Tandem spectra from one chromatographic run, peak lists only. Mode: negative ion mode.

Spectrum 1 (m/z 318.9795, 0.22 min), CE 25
peak 99.890 I=18
peak 118.992 I=327
peak 168.989 I=922
peak 202.079 I=776
peak 202.101 I=91
peak 202.113 I=26
peak 202.888 I=19
peak 223.124 I=17
peak 275.077 I=18
peak 318.980 I=1000

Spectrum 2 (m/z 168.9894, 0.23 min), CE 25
peak 60.945 I=31
peak 81.080 I=36
peak 118.859 I=34
peak 168.989 I=1000

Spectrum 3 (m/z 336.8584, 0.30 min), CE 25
peak 102.948 I=63
peak 146.938 I=104
peak 167.980 I=13
peak 190.928 I=35
peak 201.070 I=17
peak 202.079 I=1000
peak 202.101 I=78
peak 202.108 I=40
peak 202.114 I=23
peak 202.887 I=23

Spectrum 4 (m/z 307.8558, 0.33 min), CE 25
peak 101.941 I=43
peak 145.931 I=50
peak 173.871 I=101
peak 189.866 I=33
peak 202.044 I=61
peak 202.079 I=1000
peak 202.101 I=101
peak 202.108 I=48
peak 217.861 I=170
peak 263.866 I=24

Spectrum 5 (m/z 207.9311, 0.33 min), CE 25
peak 101.941 I=46
peak 117.936 I=17
peak 145.931 I=24
peak 150.940 I=22
peak 202.038 I=40
peak 202.050 I=83
peak 202.079 I=1000
peak 202.101 I=94
peak 202.114 I=31
peak 202.888 I=18

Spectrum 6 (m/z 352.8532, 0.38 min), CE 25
peak 102.949 I=30
peak 146.938 I=46
peak 174.879 I=21
peak 201.071 I=18
peak 202.043 I=50
peak 202.079 I=1000
peak 202.101 I=89
peak 202.108 I=44
peak 202.113 I=17
peak 202.886 I=19

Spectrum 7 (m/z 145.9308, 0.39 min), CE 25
peak 51.063 I=503
peak 56.903 I=495
peak 83.050 I=728
peak 101.060 I=1000

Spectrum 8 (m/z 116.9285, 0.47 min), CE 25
peak 71.050 I=17
peak 73.029 I=240
peak 74.024 I=15
peak 79.954 I=13
peak 88.084 I=12
peak 95.054 I=13
peak 99.009 I=17
peak 99.925 I=443
peak 116.928 I=1000

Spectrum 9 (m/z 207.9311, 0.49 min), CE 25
peak 101.941 I=67
peak 117.936 I=23
peak 145.931 I=37
peak 150.935 I=29
peak 202.045 I=60
peak 202.050 I=68
peak 202.079 I=1000
peak 202.101 I=100
peak 202.107 I=44
peak 202.888 I=34

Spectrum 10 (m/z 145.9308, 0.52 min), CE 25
peak 61.892 I=684
peak 83.050 I=943
peak 90.939 I=654
peak 101.060 I=1000

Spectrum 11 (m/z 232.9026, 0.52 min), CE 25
peak 143.915 I=29
peak 150.939 I=25
peak 160.918 I=61
peak 201.071 I=21
peak 202.043 I=56
peak 202.050 I=65
peak 202.079 I=1000
peak 202.101 I=109
peak 202.107 I=44
peak 202.887 I=35

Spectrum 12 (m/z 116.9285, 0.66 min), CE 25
peak 71.050 I=11
peak 73.029 I=160
peak 99.925 I=479
peak 116.928 I=1000

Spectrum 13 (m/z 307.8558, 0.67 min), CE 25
peak 101.941 I=74
peak 145.931 I=79
peak 161.871 I=32
peak 173.871 I=141
peak 189.866 I=78
peak 202.050 I=81
peak 202.079 I=1000
peak 202.101 I=100
peak 217.861 I=297
peak 263.867 I=40

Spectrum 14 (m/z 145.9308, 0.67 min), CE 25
peak 54.070 I=608
peak 83.050 I=951
peak 89.917 I=624
peak 101.061 I=1000
peak 125.995 I=669

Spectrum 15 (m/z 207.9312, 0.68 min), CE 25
peak 101.941 I=81
peak 117.936 I=50
peak 145.931 I=68
peak 150.939 I=22
peak 202.045 I=56
peak 202.050 I=67
peak 202.079 I=1000
peak 202.101 I=94
peak 202.107 I=47
peak 202.888 I=23

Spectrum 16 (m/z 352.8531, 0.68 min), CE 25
peak 102.949 I=55
peak 146.938 I=82
peak 174.878 I=36
peak 190.929 I=34
peak 202.044 I=59
peak 202.050 I=56
peak 202.079 I=1000
peak 202.101 I=99
peak 202.107 I=51
peak 218.869 I=29

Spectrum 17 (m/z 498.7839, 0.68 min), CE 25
peak 146.938 I=64
peak 190.928 I=46
peak 202.045 I=35
peak 202.050 I=78
peak 202.079 I=1000
peak 202.101 I=98
peak 202.115 I=25
peak 218.869 I=20
peak 262.859 I=21
peak 352.854 I=34

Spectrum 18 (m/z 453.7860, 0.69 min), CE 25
peak 150.942 I=15
peak 202.044 I=44
peak 202.050 I=66
peak 202.079 I=1000
peak 202.101 I=89
peak 202.107 I=42
peak 202.887 I=26
peak 217.861 I=59
peak 263.866 I=45
peak 307.857 I=43

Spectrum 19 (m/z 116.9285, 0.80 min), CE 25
peak 51.969 I=7
peak 59.013 I=11
peak 71.050 I=8
peak 73.029 I=133
peak 81.086 I=8
peak 99.009 I=9
peak 99.925 I=512
peak 116.928 I=1000

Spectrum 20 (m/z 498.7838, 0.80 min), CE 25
peak 146.938 I=70
peak 190.928 I=54
peak 202.039 I=28
peak 202.050 I=66
peak 202.079 I=1000
peak 202.101 I=100
peak 202.108 I=42
peak 202.113 I=27
peak 218.868 I=30
peak 352.854 I=39

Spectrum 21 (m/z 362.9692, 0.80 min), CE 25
peak 118.992 I=54
peak 168.989 I=161
peak 201.070 I=15
peak 202.039 I=32
peak 202.050 I=79
peak 202.079 I=1000
peak 202.101 I=103
peak 202.114 I=29
peak 202.887 I=22
peak 318.980 I=211

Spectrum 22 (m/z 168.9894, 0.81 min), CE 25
peak 52.245 I=38
peak 59.778 I=32
peak 70.015 I=34
peak 91.365 I=34
peak 109.050 I=44
peak 168.989 I=1000

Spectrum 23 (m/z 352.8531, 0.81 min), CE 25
peak 102.949 I=63
peak 146.938 I=105
peak 174.879 I=58
peak 190.928 I=24
peak 202.050 I=96
peak 202.079 I=1000
peak 202.101 I=102
peak 202.115 I=40
peak 202.888 I=34
peak 218.868 I=63

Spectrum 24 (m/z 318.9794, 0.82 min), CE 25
peak 118.992 I=190
peak 150.939 I=21
peak 164.792 I=12
peak 168.989 I=487
peak 202.079 I=1000
peak 202.101 I=113
peak 202.107 I=51
peak 202.114 I=46
peak 202.886 I=40
peak 318.980 I=379

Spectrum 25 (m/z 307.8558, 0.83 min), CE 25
peak 101.941 I=65
peak 145.931 I=81
peak 173.871 I=136
peak 189.866 I=63
peak 202.050 I=65
peak 202.079 I=1000
peak 202.101 I=90
peak 202.108 I=52
peak 217.861 I=295
peak 263.866 I=44

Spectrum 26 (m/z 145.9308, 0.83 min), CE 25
peak 82.952 I=477
peak 83.050 I=659
peak 101.060 I=1000
peak 141.186 I=472

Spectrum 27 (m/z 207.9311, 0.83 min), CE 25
peak 87.925 I=42
peak 101.941 I=86
peak 117.936 I=34
peak 145.931 I=69
peak 160.890 I=17
peak 202.050 I=70
peak 202.079 I=1000
peak 202.101 I=97
peak 202.114 I=36
peak 202.888 I=29

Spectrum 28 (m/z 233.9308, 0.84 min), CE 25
peak 69.895 I=16
peak 99.945 I=55
peak 132.991 I=14
peak 143.935 I=51
peak 150.934 I=19
peak 150.940 I=26
peak 160.918 I=32
peak 202.079 I=1000
peak 202.101 I=101
peak 202.114 I=34

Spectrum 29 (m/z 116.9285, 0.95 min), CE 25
peak 59.013 I=6
peak 73.029 I=85
peak 80.063 I=6
peak 99.009 I=9
peak 99.925 I=441
peak 116.928 I=1000

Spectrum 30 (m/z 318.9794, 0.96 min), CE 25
peak 118.992 I=174
peak 168.989 I=476
peak 202.039 I=23
peak 202.079 I=1000
peak 202.096 I=127
peak 202.101 I=108
peak 202.108 I=55
peak 202.113 I=38
peak 202.888 I=43
peak 318.980 I=321

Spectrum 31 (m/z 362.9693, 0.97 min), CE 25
peak 118.992 I=35
peak 168.989 I=149
peak 202.032 I=29
peak 202.044 I=35
peak 202.050 I=83
peak 202.079 I=1000
peak 202.101 I=100
peak 202.107 I=37
peak 202.885 I=22
peak 318.980 I=109

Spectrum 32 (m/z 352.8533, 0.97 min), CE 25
peak 102.948 I=82
peak 118.943 I=29
peak 146.938 I=153
peak 174.879 I=76
peak 190.928 I=51
peak 202.079 I=1000
peak 202.101 I=111
peak 202.107 I=42
peak 218.869 I=101
peak 262.859 I=37

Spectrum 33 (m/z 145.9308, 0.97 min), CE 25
peak 52.385 I=492
peak 52.506 I=477
peak 73.863 I=455
peak 101.060 I=1000

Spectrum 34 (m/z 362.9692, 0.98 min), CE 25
peak 118.992 I=36
peak 150.938 I=23
peak 168.989 I=128
peak 202.044 I=54
peak 202.050 I=69
peak 202.079 I=1000
peak 202.101 I=97
peak 202.107 I=35
peak 202.115 I=21
peak 318.980 I=120

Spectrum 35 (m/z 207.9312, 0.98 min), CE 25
peak 87.925 I=36
peak 88.933 I=24
peak 101.941 I=71
peak 103.920 I=21
peak 117.936 I=42
peak 145.931 I=74
peak 179.937 I=26
peak 202.050 I=90
peak 202.079 I=1000
peak 202.101 I=96

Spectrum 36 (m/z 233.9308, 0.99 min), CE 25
peak 95.125 I=19
peak 99.945 I=63
peak 100.953 I=24
peak 143.935 I=73
peak 144.943 I=26
peak 160.918 I=26
peak 202.050 I=70
peak 202.079 I=1000
peak 202.101 I=81
peak 202.107 I=48

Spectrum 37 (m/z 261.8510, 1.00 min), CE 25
peak 83.931 I=30
peak 99.925 I=40
peak 104.006 I=12
peak 120.087 I=12
peak 173.871 I=99
peak 191.881 I=24
peak 201.070 I=22
peak 202.050 I=81
peak 202.079 I=1000
peak 202.101 I=94

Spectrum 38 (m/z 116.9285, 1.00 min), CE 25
peak 60.925 I=9
peak 63.894 I=11
peak 71.050 I=9
peak 73.029 I=117
peak 99.925 I=487
peak 100.926 I=100
peak 116.928 I=1000

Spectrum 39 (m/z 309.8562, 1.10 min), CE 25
peak 112.896 I=15
peak 165.887 I=19
peak 193.882 I=20
peak 202.050 I=59
peak 202.079 I=1000
peak 202.101 I=95
peak 202.107 I=48
peak 209.878 I=12
peak 220.085 I=13
peak 237.871 I=21

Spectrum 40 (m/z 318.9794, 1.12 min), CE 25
peak 118.992 I=171
peak 168.989 I=464
peak 202.079 I=1000
peak 202.096 I=127
peak 202.101 I=112
peak 202.107 I=62
peak 202.114 I=32
peak 202.887 I=37
peak 268.312 I=13
peak 318.980 I=325

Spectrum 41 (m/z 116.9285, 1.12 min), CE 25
peak 55.065 I=7
peak 73.029 I=81
peak 99.008 I=15
peak 99.925 I=492
peak 116.928 I=1000

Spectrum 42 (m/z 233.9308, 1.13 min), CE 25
peak 99.945 I=77
peak 143.935 I=76
peak 144.890 I=16
peak 160.918 I=21
peak 180.192 I=17
peak 202.079 I=1000
peak 202.101 I=94
peak 202.114 I=28
peak 202.126 I=19
peak 202.888 I=43

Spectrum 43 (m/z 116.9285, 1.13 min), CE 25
peak 62.899 I=10
peak 73.029 I=100
peak 74.024 I=11
peak 97.086 I=9
peak 99.925 I=510
peak 100.926 I=84
peak 116.928 I=1000

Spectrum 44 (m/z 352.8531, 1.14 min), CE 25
peak 102.948 I=136
peak 118.944 I=34
peak 146.938 I=201
peak 174.879 I=110
peak 190.929 I=80
peak 202.050 I=65
peak 202.079 I=1000
peak 202.101 I=106
peak 218.869 I=69
peak 236.879 I=40

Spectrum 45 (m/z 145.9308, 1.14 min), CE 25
peak 73.013 I=460
peak 83.050 I=1000
peak 100.933 I=669
peak 101.060 I=630
peak 105.955 I=447

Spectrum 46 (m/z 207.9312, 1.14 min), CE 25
peak 101.941 I=151
peak 106.944 I=23
peak 117.936 I=68
peak 145.931 I=110
peak 150.942 I=24
peak 202.044 I=51
peak 202.079 I=1000
peak 202.101 I=103
peak 202.107 I=45
peak 202.887 I=33

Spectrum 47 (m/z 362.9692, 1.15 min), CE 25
peak 118.992 I=64
peak 168.989 I=170
peak 201.071 I=14
peak 202.044 I=59
peak 202.050 I=69
peak 202.079 I=1000
peak 202.101 I=108
peak 202.115 I=14
peak 202.120 I=20
peak 318.980 I=149

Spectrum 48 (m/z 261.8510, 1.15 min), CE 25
peak 83.931 I=21
peak 99.926 I=104
peak 173.871 I=130
peak 191.882 I=95
peak 202.044 I=57
peak 202.050 I=67
peak 202.079 I=1000
peak 202.101 I=104
peak 202.107 I=50
peak 217.859 I=18

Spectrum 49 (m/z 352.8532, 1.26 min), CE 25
peak 102.948 I=127
peak 146.938 I=171
peak 174.879 I=101
peak 190.928 I=50
peak 202.050 I=66
peak 202.079 I=1000
peak 202.101 I=100
peak 218.869 I=79
peak 236.879 I=56
peak 280.869 I=33

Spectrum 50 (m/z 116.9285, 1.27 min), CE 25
peak 59.013 I=5
peak 73.029 I=73
peak 99.925 I=503
peak 116.928 I=1000

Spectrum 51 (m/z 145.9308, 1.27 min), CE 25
peak 59.054 I=537
peak 101.061 I=1000
peak 101.951 I=626

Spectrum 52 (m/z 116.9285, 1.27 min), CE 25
peak 73.029 I=104
peak 99.008 I=11
peak 99.925 I=503
peak 100.926 I=110
peak 116.928 I=1000

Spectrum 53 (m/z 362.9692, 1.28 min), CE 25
peak 118.992 I=46
peak 168.989 I=172
peak 202.043 I=52
peak 202.079 I=1000
peak 202.101 I=89
peak 202.108 I=54
peak 202.886 I=16
peak 266.786 I=12
peak 279.216 I=12
peak 318.980 I=122

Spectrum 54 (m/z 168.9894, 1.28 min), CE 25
peak 67.616 I=30
peak 76.737 I=29
peak 86.466 I=29
peak 87.370 I=29
peak 91.662 I=31
peak 94.404 I=32
peak 150.938 I=76
peak 152.261 I=30
peak 153.524 I=29
peak 168.989 I=1000

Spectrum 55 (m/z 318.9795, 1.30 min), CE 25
peak 68.979 I=14
peak 118.992 I=182
peak 155.146 I=17
peak 168.989 I=492
peak 202.050 I=87
peak 202.079 I=1000
peak 202.101 I=99
peak 202.108 I=33
peak 202.890 I=15
peak 318.980 I=299

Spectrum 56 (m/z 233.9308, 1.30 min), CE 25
peak 99.945 I=87
peak 100.953 I=19
peak 143.935 I=77
peak 150.938 I=25
peak 160.918 I=32
peak 202.043 I=78
peak 202.079 I=1000
peak 202.101 I=108
peak 202.107 I=48
peak 202.887 I=18

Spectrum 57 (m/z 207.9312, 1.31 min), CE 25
peak 87.925 I=39
peak 101.941 I=117
peak 117.936 I=50
peak 123.946 I=25
peak 145.931 I=119
peak 179.936 I=24
peak 202.044 I=57
peak 202.079 I=1000
peak 202.101 I=114
peak 202.107 I=59

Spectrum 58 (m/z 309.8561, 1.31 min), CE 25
peak 103.941 I=21
peak 147.876 I=27
peak 175.871 I=18
peak 193.882 I=13
peak 195.990 I=11
peak 202.079 I=1000
peak 202.101 I=96
peak 202.107 I=43
peak 202.126 I=16
peak 202.888 I=28

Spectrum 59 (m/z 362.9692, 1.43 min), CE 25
peak 118.992 I=48
peak 168.989 I=156
peak 202.044 I=49
peak 202.050 I=72
peak 202.079 I=1000
peak 202.101 I=112
peak 202.107 I=44
peak 202.119 I=21
peak 202.888 I=44
peak 318.980 I=140

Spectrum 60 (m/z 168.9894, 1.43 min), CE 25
peak 132.058 I=42
peak 141.841 I=36
peak 150.934 I=46
peak 150.940 I=55
peak 168.989 I=1000

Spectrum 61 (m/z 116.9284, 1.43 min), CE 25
peak 71.050 I=6
peak 73.029 I=79
peak 99.008 I=7
peak 99.925 I=482
peak 116.928 I=1000

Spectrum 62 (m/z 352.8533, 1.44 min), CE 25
peak 102.948 I=103
peak 146.938 I=174
peak 174.879 I=86
peak 190.928 I=59
peak 202.045 I=63
peak 202.050 I=69
peak 202.079 I=1000
peak 202.101 I=106
peak 202.107 I=48
peak 218.869 I=86

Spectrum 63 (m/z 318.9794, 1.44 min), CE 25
peak 118.992 I=188
peak 168.989 I=461
peak 174.957 I=13
peak 202.045 I=45
peak 202.079 I=1000
peak 202.101 I=103
peak 202.107 I=44
peak 202.114 I=18
peak 202.119 I=17
peak 318.980 I=337

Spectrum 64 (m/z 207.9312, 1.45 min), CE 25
peak 87.925 I=19
peak 101.941 I=117
peak 106.943 I=19
peak 117.936 I=57
peak 145.931 I=87
peak 150.934 I=23
peak 150.942 I=22
peak 202.079 I=1000
peak 202.101 I=97
peak 202.887 I=28

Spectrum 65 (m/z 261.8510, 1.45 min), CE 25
peak 83.931 I=30
peak 99.925 I=83
peak 119.882 I=14
peak 173.871 I=109
peak 191.882 I=83
peak 202.050 I=80
peak 202.079 I=1000
peak 202.101 I=86
peak 202.115 I=37

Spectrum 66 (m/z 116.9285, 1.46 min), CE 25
peak 53.986 I=8
peak 64.931 I=9
peak 73.029 I=84
peak 97.925 I=8
peak 99.925 I=519
peak 100.926 I=106
peak 116.928 I=1000

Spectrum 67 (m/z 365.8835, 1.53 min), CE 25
peak 145.931 I=39
peak 174.956 I=78
peak 202.050 I=75
peak 202.079 I=1000
peak 202.101 I=93
peak 202.107 I=41
peak 202.872 I=13
peak 202.886 I=26
peak 235.927 I=34
peak 260.193 I=14

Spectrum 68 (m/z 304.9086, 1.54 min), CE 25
peak 102.948 I=39
peak 130.983 I=175
peak 146.938 I=56
peak 146.961 I=56
peak 158.978 I=234
peak 174.956 I=83
peak 202.079 I=1000
peak 202.101 I=109
peak 202.108 I=54
peak 248.920 I=33

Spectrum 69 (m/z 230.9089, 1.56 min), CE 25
peak 116.928 I=273
peak 150.938 I=30
peak 156.908 I=44
peak 184.903 I=61
peak 201.071 I=19
peak 202.050 I=93
peak 202.079 I=1000
peak 202.101 I=100
peak 202.108 I=35
peak 202.113 I=23

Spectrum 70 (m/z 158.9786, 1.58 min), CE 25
peak 74.993 I=29
peak 102.988 I=869
peak 130.983 I=1000
peak 158.978 I=64

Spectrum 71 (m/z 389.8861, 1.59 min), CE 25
peak 158.978 I=50
peak 202.039 I=32
peak 202.043 I=29
peak 202.079 I=1000
peak 202.101 I=106
peak 202.107 I=46
peak 202.888 I=27
peak 231.917 I=23
peak 274.957 I=32
peak 275.907 I=38

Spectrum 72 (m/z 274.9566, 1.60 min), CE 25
peak 130.983 I=237
peak 131.984 I=78
peak 132.981 I=108
peak 158.978 I=305
peak 159.980 I=98
peak 160.976 I=180
peak 187.926 I=45
peak 202.050 I=74
peak 202.079 I=1000
peak 202.101 I=105

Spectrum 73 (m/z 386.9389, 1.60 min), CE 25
peak 130.984 I=15
peak 150.938 I=17
peak 158.978 I=137
peak 202.050 I=89
peak 202.079 I=1000
peak 202.101 I=93
peak 202.114 I=43
peak 202.886 I=13
peak 272.959 I=121
peak 273.961 I=39

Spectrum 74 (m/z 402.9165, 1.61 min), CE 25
peak 155.037 I=12
peak 158.978 I=48
peak 174.956 I=91
peak 202.050 I=86
peak 202.079 I=1000
peak 202.101 I=97
peak 202.114 I=36
peak 202.888 I=31
peak 288.937 I=86

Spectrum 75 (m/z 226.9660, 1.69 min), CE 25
peak 57.002 I=14
peak 72.902 I=15
peak 102.988 I=89
peak 130.983 I=307
peak 158.978 I=213
peak 202.079 I=1000
peak 202.101 I=107
peak 202.107 I=47
peak 202.887 I=19

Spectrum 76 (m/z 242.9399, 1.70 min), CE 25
peak 102.988 I=32
peak 130.983 I=153
peak 146.961 I=80
peak 158.979 I=118
peak 174.956 I=88
peak 202.050 I=96
peak 202.079 I=1000
peak 202.101 I=106
peak 202.114 I=47
peak 202.888 I=39

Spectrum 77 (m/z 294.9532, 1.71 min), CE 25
peak 89.872 I=11
peak 108.950 I=14
peak 130.983 I=31
peak 158.978 I=124
peak 196.818 I=13
peak 202.079 I=1000
peak 202.101 I=102
peak 202.114 I=26
peak 202.183 I=14
peak 202.887 I=46

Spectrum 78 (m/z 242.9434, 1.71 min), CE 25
peak 130.983 I=115
peak 146.961 I=70
peak 158.978 I=94
peak 174.956 I=53
peak 202.032 I=32
peak 202.050 I=65
peak 202.079 I=1000
peak 202.101 I=103
peak 202.107 I=39
peak 202.888 I=53

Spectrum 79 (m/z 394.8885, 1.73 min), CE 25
peak 158.978 I=129
peak 159.980 I=21
peak 201.071 I=20
peak 202.032 I=24
peak 202.050 I=90
peak 202.079 I=1000
peak 202.101 I=100
peak 202.114 I=30
peak 202.888 I=19
peak 226.966 I=51

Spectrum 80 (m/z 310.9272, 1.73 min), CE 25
peak 130.983 I=51
peak 158.978 I=172
peak 174.956 I=27
peak 202.044 I=37
peak 202.050 I=83
peak 202.079 I=1000
peak 202.101 I=102
peak 202.107 I=35
peak 202.120 I=20
peak 202.889 I=24

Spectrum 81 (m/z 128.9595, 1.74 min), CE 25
peak 51.043 I=859
peak 52.123 I=918
peak 53.257 I=950
peak 61.118 I=904
peak 63.699 I=986
peak 71.499 I=910
peak 85.757 I=822
peak 104.832 I=998
peak 122.367 I=1000
peak 124.806 I=979

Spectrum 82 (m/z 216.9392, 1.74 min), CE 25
peak 65.888 I=14
peak 88.988 I=129
peak 126.944 I=79
peak 201.071 I=24
peak 202.044 I=49
peak 202.079 I=1000
peak 202.101 I=94
peak 202.107 I=42
peak 202.116 I=15
peak 202.119 I=27

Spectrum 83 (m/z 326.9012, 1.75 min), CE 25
peak 130.984 I=41
peak 158.978 I=134
peak 174.956 I=31
peak 202.039 I=39
peak 202.050 I=83
peak 202.079 I=1000
peak 202.101 I=108
peak 202.107 I=32
peak 202.114 I=42
peak 202.887 I=40

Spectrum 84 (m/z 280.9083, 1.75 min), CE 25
peak 73.022 I=13
peak 87.900 I=11
peak 112.985 I=91
peak 126.902 I=13
peak 130.049 I=11
peak 202.079 I=1000
peak 202.101 I=106
peak 202.107 I=41
peak 202.113 I=30
peak 202.888 I=36

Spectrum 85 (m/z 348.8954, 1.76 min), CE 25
peak 112.985 I=158
peak 180.973 I=15
peak 201.071 I=15
peak 202.038 I=40
peak 202.043 I=22
peak 202.079 I=1000
peak 202.101 I=100
peak 202.107 I=43
peak 202.113 I=35
peak 306.932 I=14

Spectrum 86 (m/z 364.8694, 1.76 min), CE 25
peak 112.985 I=135
peak 128.959 I=19
peak 202.039 I=27
peak 202.043 I=31
peak 202.050 I=84
peak 202.079 I=1000
peak 202.101 I=113
peak 202.107 I=36
peak 202.114 I=31
peak 202.887 I=28

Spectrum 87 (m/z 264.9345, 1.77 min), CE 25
peak 112.985 I=109
peak 201.071 I=21
peak 201.959 I=15
peak 202.038 I=36
peak 202.079 I=1000
peak 202.101 I=107
peak 202.107 I=43
peak 202.113 I=33
peak 202.126 I=16
peak 202.889 I=34

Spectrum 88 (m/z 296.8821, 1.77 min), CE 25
peak 128.959 I=36
peak 150.907 I=13
peak 150.938 I=28
peak 180.086 I=12
peak 202.044 I=43
peak 202.050 I=72
peak 202.079 I=1000
peak 202.101 I=97
peak 202.107 I=39
peak 230.986 I=12

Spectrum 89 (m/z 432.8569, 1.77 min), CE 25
peak 99.982 I=11
peak 112.985 I=113
peak 128.960 I=15
peak 181.923 I=14
peak 202.044 I=50
peak 202.079 I=1000
peak 202.101 I=100
peak 202.108 I=57
peak 202.888 I=22
peak 298.936 I=12

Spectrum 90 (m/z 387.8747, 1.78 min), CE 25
peak 145.931 I=16
peak 150.157 I=12
peak 202.044 I=53
peak 202.050 I=73
peak 202.079 I=1000
peak 202.101 I=109
peak 202.107 I=45
peak 202.119 I=23
peak 202.132 I=13
peak 289.748 I=12

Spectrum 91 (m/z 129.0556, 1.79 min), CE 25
peak 75.417 I=573
peak 93.157 I=556
peak 99.723 I=535
peak 119.578 I=577
peak 129.056 I=1000

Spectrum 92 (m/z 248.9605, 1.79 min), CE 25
peak 89.886 I=15
peak 112.985 I=30
peak 139.977 I=16
peak 150.938 I=29
peak 202.079 I=1000
peak 202.101 I=81
peak 202.108 I=47
peak 202.888 I=34

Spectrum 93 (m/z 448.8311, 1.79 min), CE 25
peak 112.985 I=100
peak 128.959 I=15
peak 201.071 I=24
peak 202.043 I=45
peak 202.079 I=1000
peak 202.101 I=96
peak 202.108 I=55
peak 202.113 I=13
peak 202.126 I=13
peak 202.888 I=23

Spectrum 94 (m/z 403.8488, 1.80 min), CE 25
peak 145.930 I=24
peak 150.937 I=19
peak 201.071 I=17
peak 202.025 I=19
peak 202.044 I=52
peak 202.079 I=1000
peak 202.101 I=91
peak 202.108 I=53
peak 202.120 I=22
peak 202.888 I=44

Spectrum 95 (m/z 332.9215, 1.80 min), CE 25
peak 83.947 I=11
peak 112.985 I=79
peak 202.079 I=1000
peak 202.101 I=93
peak 202.107 I=47
peak 202.888 I=30

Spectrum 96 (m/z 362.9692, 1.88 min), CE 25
peak 104.058 I=12
peak 118.992 I=48
peak 168.989 I=156
peak 202.050 I=95
peak 202.079 I=1000
peak 202.101 I=94
peak 202.114 I=33
peak 243.889 I=11
peak 318.980 I=122
peak 358.692 I=11

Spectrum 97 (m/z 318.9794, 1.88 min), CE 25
peak 118.992 I=150
peak 150.935 I=17
peak 150.941 I=21
peak 168.989 I=397
peak 202.079 I=1000
peak 202.101 I=110
peak 202.108 I=53
peak 202.120 I=20
peak 202.887 I=18
peak 318.980 I=285

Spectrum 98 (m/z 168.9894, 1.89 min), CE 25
peak 60.001 I=33
peak 66.037 I=38
peak 71.951 I=33
peak 76.016 I=34
peak 159.062 I=43
peak 168.989 I=1000

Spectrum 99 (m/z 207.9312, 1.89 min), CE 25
peak 80.039 I=16
peak 101.940 I=44
peak 107.987 I=14
peak 117.936 I=38
peak 131.877 I=15
peak 145.931 I=49
peak 202.079 I=1000
peak 202.101 I=95
peak 202.107 I=44
peak 202.113 I=29

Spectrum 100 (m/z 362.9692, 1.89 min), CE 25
peak 112.985 I=30
peak 118.992 I=32
peak 150.941 I=18
peak 168.989 I=130
peak 201.071 I=21
peak 202.050 I=84
peak 202.079 I=1000
peak 202.101 I=101
peak 202.114 I=33
peak 318.980 I=93

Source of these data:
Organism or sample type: Homo sapiens
Instrument: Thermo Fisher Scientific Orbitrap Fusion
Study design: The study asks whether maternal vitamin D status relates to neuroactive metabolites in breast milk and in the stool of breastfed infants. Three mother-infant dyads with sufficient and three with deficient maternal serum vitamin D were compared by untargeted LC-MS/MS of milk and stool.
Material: infant stool
Extract: methanol
Clinical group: maternal vitamin D deficient (25-D <20 ng/mL)
Sample: chromatography: Reversed phase; Phenomenex Luna C18 (100 mm x 1 mm, 3-micron, 100 angstrom Pore); sample source: Infant Stool MS Ionization
Study: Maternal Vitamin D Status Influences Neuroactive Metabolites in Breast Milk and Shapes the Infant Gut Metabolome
